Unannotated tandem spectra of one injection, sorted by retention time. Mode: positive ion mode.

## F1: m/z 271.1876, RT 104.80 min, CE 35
| m/z | rel. int. |
|---|---|
| 254.3146 | 35 |
| 253.2289 | 100 |
| 243.1796 | 20 |
| 235.2040 | 19 |
| 229.2438 | 43 |
| 225.0946 | 23 |
| 215.2107 | 18 |
| 213.1711 | 41 |
| 211.1528 | 11 |
| 203.1119 | 26 |
| 201.0987 | 27 |
| 197.0905 | 32 |
| 191.0606 | 10 |
| 187.1793 | 100 |
| 180.9430 | 19 |
| 173.1588 | 30 |
| 161.1399 | 11 |
| 159.1579 | 25 |
| 153.0001 | 33 |
| 145.1728 | 15 |
| 136.9134 | 11 |
| 123.0295 | 27 |

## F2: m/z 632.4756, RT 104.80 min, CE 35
| m/z | rel. int. |
|---|---|
| 615.6557 | 19 |
| 614.5766 | 60 |
| 613.6945 | 100 |
| 587.6000 | 22 |
| 585.6328 | 9 |
| 574.5501 | 32 |
| 573.6207 | 72 |
| 572.5118 | 17 |
| 571.5909 | 26 |
| 569.6259 | 31 |
| 559.5768 | 9 |
| 557.6426 | 9 |
| 543.5461 | 11 |
| 531.4661 | 15 |
| 529.5618 | 9 |
| 503.4820 | 12 |
| 502.4097 | 17 |
| 501.4139 | 9 |
| 473.7009 | 9 |
| 445.4582 | 10 |
| 327.2842 | 11 |
| 321.3613 | 10 |

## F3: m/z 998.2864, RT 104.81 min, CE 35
| m/z | rel. int. |
|---|---|
| 981.9072 | 32 |
| 980.7671 | 100 |
| 938.7288 | 24 |
| 937.2889 | 24 |
| 915.9968 | 18 |
| 910.8035 | 27 |
| 850.1694 | 16 |
| 830.0658 | 24 |
| 826.7925 | 17 |
| 809.7832 | 19 |
| 798.8168 | 16 |
| 794.5952 | 32 |
| 771.8752 | 16 |
| 770.8177 | 23 |
| 734.4723 | 25 |
| 717.6066 | 20 |
| 694.2012 | 16 |
| 636.4716 | 21 |
| 608.1018 | 18 |
| 502.7990 | 26 |
| 429.0887 | 29 |
| 355.1492 | 18 |

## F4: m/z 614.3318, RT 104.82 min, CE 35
| m/z | rel. int. |
|---|---|
| 597.5682 | 15 |
| 596.5256 | 77 |
| 595.5493 | 100 |
| 585.5413 | 26 |
| 582.3268 | 30 |
| 569.8136 | 44 |
| 568.7394 | 51 |
| 567.5361 | 55 |
| 555.4314 | 49 |
| 554.5765 | 17 |
| 553.5944 | 21 |
| 551.5102 | 14 |
| 541.5580 | 26 |
| 539.5302 | 39 |
| 526.6711 | 14 |
| 525.5912 | 45 |
| 497.5371 | 24 |
| 483.3630 | 20 |
| 411.1487 | 14 |
| 397.0951 | 17 |
| 367.2569 | 30 |
| 309.1309 | 17 |

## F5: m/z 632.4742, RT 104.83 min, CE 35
| m/z | rel. int. |
|---|---|
| 615.5582 | 14 |
| 614.6900 | 24 |
| 613.6861 | 100 |
| 588.6737 | 9 |
| 587.5819 | 6 |
| 585.7817 | 9 |
| 574.6671 | 12 |
| 573.3788 | 49 |
| 571.6153 | 14 |
| 570.5539 | 8 |
| 569.6904 | 16 |
| 543.4204 | 20 |
| 531.5933 | 11 |
| 517.6040 | 8 |
| 503.7042 | 6 |
| 502.5605 | 15 |
| 475.5203 | 11 |
| 431.2822 | 5 |
| 421.3481 | 8 |
| 405.7541 | 7 |
| 403.3735 | 6 |
| 327.7632 | 7 |

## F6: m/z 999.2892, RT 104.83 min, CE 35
| m/z | rel. int. |
|---|---|
| 981.0164 | 100 |
| 963.6807 | 13 |
| 962.7910 | 16 |
| 954.8882 | 25 |
| 953.9194 | 21 |
| 952.8115 | 40 |
| 940.5798 | 17 |
| 939.5494 | 12 |
| 938.4655 | 41 |
| 936.6958 | 15 |
| 894.0626 | 10 |
| 881.7039 | 11 |
| 794.1948 | 13 |
| 752.6794 | 15 |
| 751.7688 | 14 |
| 711.0834 | 12 |
| 698.4793 | 11 |
| 608.5319 | 10 |
| 606.6945 | 12 |
| 591.5922 | 14 |
| 586.4313 | 11 |
| 429.1080 | 20 |

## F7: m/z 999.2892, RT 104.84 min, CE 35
| m/z | rel. int. |
|---|---|
| 982.6372 | 16 |
| 981.7802 | 100 |
| 955.8499 | 23 |
| 954.8329 | 13 |
| 953.7778 | 26 |
| 941.7091 | 31 |
| 939.9847 | 46 |
| 911.6669 | 10 |
| 885.5026 | 13 |
| 869.6483 | 10 |
| 858.8010 | 19 |
| 811.3950 | 11 |
| 809.6965 | 21 |
| 800.7152 | 11 |
| 751.1224 | 13 |
| 726.3794 | 17 |
| 677.7276 | 21 |
| 641.2981 | 9 |
| 604.3168 | 12 |
| 527.2419 | 10 |
| 503.3539 | 10 |
| 355.2488 | 12 |

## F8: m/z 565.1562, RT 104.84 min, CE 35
| m/z | rel. int. |
|---|---|
| 547.4958 | 92 |
| 546.4376 | 100 |
| 537.6616 | 15 |
| 529.5774 | 13 |
| 521.6788 | 17 |
| 519.5058 | 12 |
| 518.3837 | 21 |
| 508.4431 | 16 |
| 507.3956 | 16 |
| 506.5008 | 59 |
| 504.5961 | 29 |
| 502.1851 | 13 |
| 477.3196 | 13 |
| 435.6968 | 13 |
| 433.3132 | 27 |
| 419.3057 | 11 |
| 392.1428 | 11 |
| 391.4011 | 10 |
| 383.4193 | 10 |
| 377.4006 | 12 |
| 282.2716 | 14 |
| 253.1987 | 68 |

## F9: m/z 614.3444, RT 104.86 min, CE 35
| m/z | rel. int. |
|---|---|
| 598.0265 | 15 |
| 596.5530 | 50 |
| 595.5433 | 100 |
| 578.5245 | 15 |
| 569.5313 | 25 |
| 568.4276 | 10 |
| 567.3915 | 36 |
| 555.5821 | 57 |
| 553.5638 | 25 |
| 541.3750 | 17 |
| 539.3942 | 11 |
| 525.4713 | 15 |
| 481.3274 | 14 |
| 449.4445 | 15 |
| 441.4333 | 12 |
| 439.4360 | 13 |
| 425.2535 | 16 |
| 409.2766 | 19 |
| 381.3993 | 11 |
| 351.3460 | 17 |
| 349.4124 | 11 |
| 347.1924 | 19 |

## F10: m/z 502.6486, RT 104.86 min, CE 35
| m/z | rel. int. |
|---|---|
| 486.2267 | 27 |
| 485.4011 | 65 |
| 484.4960 | 100 |
| 459.4724 | 39 |
| 456.3496 | 19 |
| 445.3926 | 46 |
| 444.2383 | 49 |
| 442.4956 | 19 |
| 441.7118 | 20 |
| 440.4832 | 38 |
| 415.3237 | 19 |
| 408.3472 | 20 |
| 398.2160 | 17 |
| 388.9333 | 35 |
| 342.3107 | 50 |
| 341.1825 | 19 |
| 337.2922 | 16 |
| 324.2838 | 19 |
| 321.8815 | 22 |
| 307.1620 | 27 |
| 305.2200 | 34 |
| 179.8852 | 20 |

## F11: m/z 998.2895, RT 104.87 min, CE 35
| m/z | rel. int. |
|---|---|
| 982.7562 | 46 |
| 981.6504 | 100 |
| 963.6941 | 51 |
| 953.8352 | 24 |
| 941.8752 | 29 |
| 939.6311 | 50 |
| 938.0880 | 38 |
| 925.7825 | 32 |
| 912.0913 | 26 |
| 899.7915 | 22 |
| 897.4407 | 36 |
| 869.2410 | 37 |
| 867.8601 | 30 |
| 841.9543 | 24 |
| 827.8245 | 35 |
| 811.5651 | 28 |
| 797.7019 | 32 |
| 791.4008 | 22 |
| 752.6382 | 22 |
| 702.5951 | 30 |
| 641.5609 | 22 |
| 591.5699 | 22 |

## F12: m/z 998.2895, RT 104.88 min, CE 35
| m/z | rel. int. |
|---|---|
| 980.8339 | 38 |
| 979.6769 | 100 |
| 961.2488 | 24 |
| 952.4500 | 34 |
| 951.6011 | 65 |
| 939.8707 | 21 |
| 937.9265 | 65 |
| 909.4375 | 23 |
| 806.4875 | 20 |
| 783.4678 | 16 |
| 756.9260 | 18 |
| 751.5489 | 29 |
| 741.5888 | 17 |
| 725.5200 | 36 |
| 697.5855 | 24 |
| 696.6077 | 24 |
| 669.9922 | 24 |
| 636.4897 | 21 |
| 613.2170 | 20 |
| 561.2751 | 16 |
| 541.6493 | 20 |
| 433.4927 | 25 |

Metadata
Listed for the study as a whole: Petroselinum crispum, blank sample
MS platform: LTQ-FT (Thermo Fisher Scientific)
Run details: organism: Petroselinum crispum; tissue: root; cultivar: Paramount
Study: LC-MS analysis of parsley
Accession: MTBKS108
